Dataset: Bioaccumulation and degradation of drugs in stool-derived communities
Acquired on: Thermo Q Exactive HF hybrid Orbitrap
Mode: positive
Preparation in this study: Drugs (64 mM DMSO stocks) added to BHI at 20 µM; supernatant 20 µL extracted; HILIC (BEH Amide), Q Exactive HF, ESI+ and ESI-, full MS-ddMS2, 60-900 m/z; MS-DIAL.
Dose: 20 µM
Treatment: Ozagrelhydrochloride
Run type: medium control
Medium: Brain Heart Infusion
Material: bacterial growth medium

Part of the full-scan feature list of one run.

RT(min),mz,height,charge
1.17,445.1806,4.4e5,-
1.17,404.1539,4.1e5,-
1.17,98.0604,3.4e5,-
1.17,234.0849,2.9e6,-
1.17,247.1111,2.7e6,-
1.17,215.1178,1.8e6,-
1.17,233.1130,9.6e5,-
1.17,423.1987,7.9e5,-
1.17,487.2302,5.6e5,-
1.17,61.2742,4.2e5,-
1.17,198.0748,3.7e5,-
1.18,267.0775,3.4e6,1
1.18,312.0277,9.8e5,-
1.18,283.0513,8.8e5,-
1.18,61.2732,6.7e5,-
1.18,72.0449,4.5e5,-
1.19,247.0913,2.5e6,-
1.19,100.0396,1.6e6,-
1.19,307.0487,9.0e5,-
1.19,213.0871,7.3e5,-
1.19,250.1162,9.4e5,-
1.19,303.1482,4.3e5,-
1.20,290.1532,1.2e6,-
1.20,295.1111,6.8e5,-
1.20,117.0661,4.3e5,-
1.21,282.1197,4.6e6,-
1.21,156.1132,1.0e6,-
1.21,275.1601,7.0e5,-
1.21,227.0849,3.5e5,-
1.21,260.1057,1.5e6,1
1.21,214.1339,7.9e5,-
1.21,284.1030,3.3e5,-
1.22,139.1230,1.2e6,-
1.22,258.1336,5.8e5,-
1.22,112.0953,3.6e5,-
1.23,293.1132,2.7e6,-
1.23,376.0591,5.1e5,-
1.23,323.1117,4.6e5,-
1.23,89.1158,3.7e5,-
1.24,211.1078,1.9e6,-
1.24,263.1238,1.6e6,1
1.24,222.0873,7.6e5,-
1.24,231.0798,5.9e5,-
1.24,150.0584,4.9e5,-
1.24,278.1862,4.7e5,-
1.24,321.1923,4.1e5,-
1.24,328.9155,3.6e5,-
1.25,177.1386,5.6e5,-
1.25,281.1860,3.7e5,-
1.25,86.0604,4.3e6,-
1.25,298.1163,4.2e6,1
1.25,314.0902,8.5e5,-
1.25,294.1170,4.6e5,-
1.25,182.0925,3.7e5,-
1.26,206.0561,6.2e5,-
1.26,69.0328,4.7e5,-
1.27,301.1296,4.7e6,1
1.27,127.0391,1.8e6,-
1.27,239.1390,1.0e6,1
1.27,158.1539,6.1e5,-
1.27,156.0656,4.1e5,-
1.27,69.0340,3.8e5,-
1.27,333.2022,3.8e5,-
1.27,95.0607,3.5e5,-
1.27,210.1237,3.4e5,-
1.27,79.0243,3.3e5,-
1.28,120.0809,2.3e6,1
1.28,207.1241,7.2e5,-
1.28,227.1389,4.7e5,-
1.28,160.0969,3.8e5,-
1.28,573.2431,3.6e5,-
1.28,311.0736,8.6e5,-
1.28,235.1077,4.2e5,-
1.28,242.0221,3.9e5,-
1.28,447.1989,3.8e5,-
1.29,86.0968,2.8e6,-
1.29,260.1121,5.6e5,-
1.30,169.0583,2.2e6,-
1.30,146.0812,4.3e5,-
1.30,202.1067,3.5e5,-
1.31,166.0863,4.0e6,1
1.31,231.1339,1.8e6,-
1.31,446.1957,1.4e6,-
1.31,195.1129,1.3e6,1
1.31,239.1754,6.7e5,-
1.31,210.0954,5.0e5,-
1.31,167.0638,4.1e5,-
1.31,140.0529,3.9e5,-
1.31,170.1540,3.5e5,-
1.32,343.2061,8.0e5,-
1.32,159.0764,3.6e5,-
1.32,259.1288,6.7e5,-
1.34,86.0968,3.5e6,-
1.34,223.1441,1.8e6,-
1.34,184.0969,7.4e5,-
1.34,144.0656,6.3e5,-
1.34,159.0917,6.1e5,-
1.34,227.0113,5.3e5,-
1.34,168.1211,5.2e5,-
1.34,168.0478,4.6e5,-
1.34,344.0540,4.1e5,-
1.34,241.1547,2.2e6,1
1.34,181.1335,1.7e6,-
1.34,263.1062,5.7e5,-
1.34,338.3417,5.0e5,-
1.34,270.0949,3.4e5,-
1.35,132.0656,1.1e6,-
1.35,180.0880,5.4e5,-
1.36,224.0918,7.3e5,-
1.36,199.1886,1.1e6,-
1.36,251.1027,9.0e5,-
1.37,252.1092,4.5e6,-
1.37,86.0968,3.5e6,-
1.37,201.1023,2.1e6,-
1.37,201.1234,2.0e6,-
1.37,136.0618,9.7e5,-
1.37,364.1850,5.6e5,-
1.37,253.1911,5.1e5,-
1.37,338.1688,5.0e5,-
1.37,288.1958,4.3e5,-
1.37,202.1802,4.2e5,-
1.37,228.0848,4.1e5,-
1.38,194.1540,1.7e6,-
1.38,316.1867,1.6e6,1
1.38,169.1336,8.6e5,-
1.38,125.1075,8.5e5,-
1.38,223.1077,4.5e5,-
1.38,285.1446,3.8e5,-
1.38,232.1190,3.7e5,-
1.38,279.1592,3.5e5,-
1.39,86.0968,3.2e6,-
1.39,257.1133,6.1e5,-
1.39,255.1339,4.7e5,-
1.39,253.1124,4.2e5,-
1.40,143.0816,4.8e5,-
1.41,197.0922,1.2e6,1
1.41,172.0968,6.9e5,-
1.41,102.0553,4.2e5,-
1.41,568.2976,3.7e5,-
1.41,453.2709,3.5e5,-
1.41,161.0921,2.7e6,1
1.41,190.1074,1.6e6,1
1.41,115.0868,7.4e5,-
1.41,507.1174,6.7e5,-
1.42,249.0844,7.6e5,-
1.42,286.1761,4.2e5,-
1.42,269.1494,3.6e5,-
1.43,215.1025,1.9e6,-
1.43,322.0485,1.5e6,1
1.43,449.2372,1.1e6,-
1.43,492.1177,1.1e6,1
1.43,397.2447,9.2e5,-
1.43,250.0589,8.7e5,-
1.43,212.0934,6.5e5,-
1.43,84.0448,4.7e5,-
1.43,212.1141,3.9e5,-
1.43,316.1292,1.4e6,1
1.43,193.1336,1.0e6,-
1.43,142.0975,8.8e5,-
1.43,263.1503,5.5e5,-
1.43,273.1597,5.0e5,-
1.43,254.1024,3.3e5,-
1.44,127.0615,8.2e5,-
1.44,119.0898,3.7e5,-
1.44,451.1957,3.7e5,-
1.45,171.1492,9.1e5,-
1.45,128.0456,5.5e5,-
1.45,125.0711,4.5e6,1
1.45,128.0820,3.6e6,1
1.45,413.2395,2.2e6,1
1.45,246.1125,1.7e6,1
1.45,435.2215,1.5e6,1
1.45,222.0873,6.0e5,-
1.45,445.1809,5.5e5,-
1.45,390.2022,5.1e5,-
1.45,112.0759,3.4e5,-
1.46,110.0351,1.0e6,-
1.46,127.0616,8.3e5,-
1.46,299.0326,4.3e5,-
1.47,213.1002,7.8e5,-
1.47,312.0277,9.5e5,1
1.47,214.1076,5.2e5,-
1.49,222.0198,7.7e5,-
1.49,395.1595,6.1e5,-
1.49,240.0841,4.5e5,-
1.49,417.1414,3.8e5,-
1.49,206.0458,1.8e6,-
1.49,178.0975,1.5e6,1
1.49,225.1598,1.2e6,1
1.49,430.2666,7.3e5,-
1.49,384.3473,6.0e5,-
1.49,244.1181,4.1e5,-
1.49,228.1958,3.8e5,-
1.50,218.1023,4.1e6,1
1.50,267.0774,1.2e6,-
1.50,218.0847,9.1e5,-
1.50,307.1500,5.4e5,-
1.50,88.0761,4.6e5,-
1.50,537.5355,4.5e5,-
1.51,130.0864,2.7e6,-
1.51,200.0918,1.3e6,1
1.51,198.0873,6.4e5,-
1.52,248.1025,1.3e6,-
1.52,186.0760,6.8e5,-
1.52,127.0391,1.2e6,-
1.52,268.1486,3.9e5,-
1.53,312.1342,1.8e6,-
1.53,181.0608,1.1e6,-
1.54,86.0968,2.5e6,-
1.54,428.1523,3.8e5,-
1.55,142.1227,1.1e6,-
1.55,150.0914,8.1e5,-
1.55,287.1635,6.8e5,-
1.55,71.0860,4.5e5,-
1.56,104.1073,4.2e6,-
1.56,130.0864,3.8e6,1
1.56,267.1452,2.8e6,-
1.56,154.0863,2.8e6,1
1.56,154.0975,1.9e6,-
1.56,118.1228,1.7e6,-
1.56,145.0761,1.6e6,-
1.56,181.0971,1.4e6,-
1.56,332.2001,1.2e6,1
1.56,130.1227,1.0e6,-
1.56,572.3079,8.3e5,-
1.56,426.1905,7.0e5,1
1.56,305.1528,5.9e5,-
1.56,290.1533,5.6e5,-
1.56,134.0965,5.4e5,-
1.56,120.0657,5.2e5,-
1.56,151.1230,4.3e5,-
1.56,61.2732,4.0e5,-
1.56,273.1234,3.9e5,-
1.56,565.5667,3.8e5,-
1.56,328.9155,3.6e5,-
1.56,366.1847,7.6e5,1
1.56,558.2922,4.9e5,-
1.58,191.0485,2.6e6,1
1.58,121.0762,1.9e6,1
1.58,98.0967,1.3e6,-
1.58,138.0914,9.6e5,-
1.58,144.1019,9.5e5,-
1.58,235.1077,3.5e5,-
1.59,94.0655,4.5e6,1
1.59,230.0481,1.3e6,-
1.59,101.1076,1.1e6,-
1.59,228.1341,6.5e5,-
1.60,148.0968,3.6e6,1
1.60,237.1597,1.7e6,1
1.60,380.1499,1.7e6,1
1.60,212.1281,1.2e6,-
1.60,225.1233,8.4e5,-
1.60,259.1441,7.7e5,-
1.60,230.1398,5.1e5,-
1.60,224.9957,4.8e5,-
1.60,202.1437,3.5e5,-
1.60,141.1023,2.9e6,1
1.60,136.0553,2.1e6,-
1.60,211.1077,1.9e6,1
1.60,623.3402,7.9e5,1
1.60,136.0503,7.4e5,-
1.60,261.1444,6.7e5,-
1.60,361.1731,5.8e5,-
1.60,248.1126,5.8e5,-
1.60,383.1673,4.1e5,-
1.60,250.1286,3.9e5,-
1.60,256.1180,3.8e5,-
1.60,192.1495,3.6e5,-
1.61,136.5077,5.7e5,-
1.61,135.6181,5.2e5,-
1.61,323.1238,3.5e5,-
1.62,195.1492,1.5e6,-
1.62,257.1283,8.7e5,-
1.62,417.0954,6.7e5,-
1.62,117.0660,5.0e5,-
1.62,316.1496,4.9e5,-
1.62,236.1645,4.3e5,-
1.63,60.0449,3.7e6,-
1.63,463.2413,2.4e6,1
1.63,140.0819,2.0e6,-
1.63,119.0353,9.8e5,-
1.63,235.9866,7.6e5,-
1.63,116.1072,5.5e5,-
1.63,204.0867,5.5e5,-
1.63,215.9954,4.2e5,-
1.63,432.1079,3.9e5,-
1.63,331.2242,3.5e5,-
1.63,146.0965,3.5e5,-
1.63,98.0716,3.4e5,-
1.64,118.0653,2.8e6,-
1.64,195.1128,2.2e6,1
1.64,315.1450,1.3e6,-
1.64,338.0796,1.3e6,-
1.64,570.3134,1.3e6,1
1.64,227.1501,1.2e6,-
1.64,171.1128,1.1e6,-
1.64,209.1284,1.0e6,-
1.64,232.1444,9.9e5,-
1.64,277.0132,9.7e5,-
1.64,374.1744,8.6e5,-
1.64,364.2229,7.2e5,-
1.64,345.2133,6.9e5,-
1.64,115.0868,6.7e5,-
1.64,103.0545,5.2e5,-
1.64,449.2759,4.3e5,-
1.64,350.1692,4.3e5,-
1.64,196.0969,3.6e5,-
1.64,285.1810,3.6e5,-
1.64,148.0869,3.5e5,-
1.64,165.1023,1.4e6,-
1.64,155.1178,7.6e5,-
1.64,360.2128,7.0e5,-
1.64,275.1602,6.8e5,-
1.64,158.0925,5.8e5,-
1.64,539.1799,5.5e5,-
1.64,185.0921,4.8e5,-
1.64,379.1065,4.4e5,-
1.64,244.1309,4.0e5,-
1.64,592.2948,3.8e5,-
1.65,354.1343,3.3e6,1
1.65,84.0812,3.2e6,-
1.65,197.1284,1.4e6,-
1.65,284.1603,1.0e6,-
1.65,343.0587,8.4e5,-
1.65,60.7828,6.7e5,-
1.65,376.1866,6.2e5,-
1.65,439.2550,5.9e5,-
1.65,384.0851,5.7e5,-
1.65,60.7838,4.6e5,-
1.65,538.3236,4.6e5,-
1.65,176.1070,4.1e5,-
1.65,645.3214,3.6e5,-
1.65,293.1470,3.5e5,-
1.66,222.1125,4.6e6,1
1.66,97.0763,2.8e6,-
1.66,507.2430,1.6e6,1
1.66,428.2141,1.4e6,1
1.66,340.1689,8.3e5,-
1.66,265.1172,7.0e5,-
1.66,287.0695,6.0e5,-
1.66,536.3079,4.1e5,-
1.67,285.1439,6.8e5,-
1.67,482.1331,3.9e5,-
1.67,169.0608,2.3e6,-
1.67,258.1349,1.1e6,-
1.67,113.1075,7.3e5,-
1.67,99.0556,5.1e5,-
1.67,253.1548,4.3e5,-
1.67,302.1710,4.1e5,-
1.68,379.1724,3.7e6,1
1.68,111.0555,3.3e6,-
1.68,155.0815,3.1e6,1
1.68,229.1182,2.6e6,-
1.68,211.1441,1.2e6,-
1.68,128.0820,1.2e6,-
1.68,179.1178,1.1e6,-
1.68,175.0016,1.1e6,-
1.68,241.0618,1.1e6,-
1.68,225.1597,9.3e5,-
1.68,271.1660,8.2e5,-
1.68,267.1703,8.2e5,-
1.68,541.1232,7.3e5,-
1.68,189.1134,6.8e5,-
1.68,216.1019,6.7e5,-
1.68,457.2657,6.1e5,-
1.68,130.1591,5.5e5,-
1.68,221.1284,5.3e5,-
1.68,188.1645,5.3e5,-
1.68,281.0331,5.0e5,-
1.68,96.0447,4.8e5,-
1.68,415.1976,4.4e5,-
1.68,355.1183,4.0e5,-
1.68,381.0492,3.5e5,-
1.68,243.1158,3.4e5,-
1.68,211.0901,3.4e5,-
1.69,273.0844,4.4e6,1
1.69,159.0277,3.7e6,-
1.69,113.0348,1.9e6,-
1.69,217.1184,1.1e6,-
1.69,340.0228,7.1e5,-
1.69,175.1190,6.4e5,-
1.69,257.1497,5.2e5,-
1.69,192.1594,5.0e5,-
1.69,194.0812,4.0e5,-
1.69,612.3500,3.5e5,-
1.69,118.1228,1.6e6,-
1.69,345.0017,1.2e6,-
1.69,245.0769,9.4e5,-
1.69,295.0663,9.0e5,-
1.69,510.2306,6.2e5,-
1.69,327.0081,4.2e5,-
1.69,95.0495,4.0e5,-
1.69,543.0660,4.0e5,-
1.69,136.0352,3.8e5,-
1.70,146.0712,2.9e6,-
1.70,278.1135,2.8e6,1
1.70,120.0558,2.7e6,-
1.70,102.1028,2.7e6,-
1.70,138.0429,2.5e6,-
1.70,213.1234,1.7e6,1
